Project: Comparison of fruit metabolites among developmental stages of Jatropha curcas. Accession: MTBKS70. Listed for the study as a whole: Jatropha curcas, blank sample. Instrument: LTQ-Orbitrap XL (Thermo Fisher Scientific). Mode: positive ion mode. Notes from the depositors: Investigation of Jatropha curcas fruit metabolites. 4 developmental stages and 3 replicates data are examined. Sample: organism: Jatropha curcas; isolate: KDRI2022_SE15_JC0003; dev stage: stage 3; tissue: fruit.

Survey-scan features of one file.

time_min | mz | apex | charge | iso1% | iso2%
14.22 | 221.536 | 3.9e4 | - | - | -
14.25 | 485.050 | 4.1e4 | - | - | -
14.25 | 475.102 | 3.3e4 | - | - | -
14.28 | 320.134 | 6.3e4 | - | - | -
14.28 | 609.067 | 4.9e4 | - | - | -
14.28 | 251.200 | 3.0e4 | - | - | -
14.32 | 1123.678 | 1.9e5 | 1 | 58 | 20
14.32 | 819.415 | 1.1e5 | - | - | -
14.32 | 296.824 | 9.1e4 | - | - | -
14.32 | 182.081 | 7.6e4 | - | - | -
14.32 | 345.144 | 5.6e4 | - | - | -
14.32 | 173.076 | 5.3e4 | - | - | -
14.32 | 328.043 | 5.3e4 | - | - | -
14.32 | 454.206 | 5.2e4 | - | - | -
14.32 | 300.029 | 4.8e4 | - | - | -
14.32 | 290.171 | 4.1e4 | - | - | -
14.32 | 541.948 | 3.4e4 | - | - | -
14.35 | 301.050 | 3.7e5 | 1 | 14 | -
14.35 | 254.139 | 3.5e5 | 1 | 15 | -
14.35 | 383.019 | 2.0e5 | - | - | -
14.35 | 181.073 | 1.5e5 | - | - | -
14.35 | 535.030 | 1.3e5 | - | - | -
14.35 | 545.072 | 1.1e5 | - | - | -
14.35 | 171.029 | 1.1e5 | - | - | -
14.35 | 605.272 | 1.0e5 | 3 | 105 | -
14.35 | 254.024 | 7.8e4 | - | - | -
14.35 | 146.018 | 7.1e4 | - | - | -
14.35 | 317.182 | 6.8e4 | - | - | -
14.35 | 307.001 | 5.7e4 | - | - | -
14.35 | 166.531 | 5.5e4 | - | - | -
14.35 | 365.008 | 5.1e4 | - | - | -
14.35 | 483.111 | 4.7e4 | - | - | -
14.35 | 256.020 | 4.3e4 | - | - | -
14.35 | 326.009 | 3.4e4 | - | - | -
14.35 | 424.046 | 3.3e4 | - | - | -
14.38 | 367.150 | 9.3e4 | - | - | -
14.38 | 155.023 | 5.4e4 | - | - | -
14.38 | 375.050 | 5.0e4 | - | - | -
14.38 | 347.074 | 4.5e4 | - | - | -
14.38 | 303.029 | 3.2e4 | - | - | -
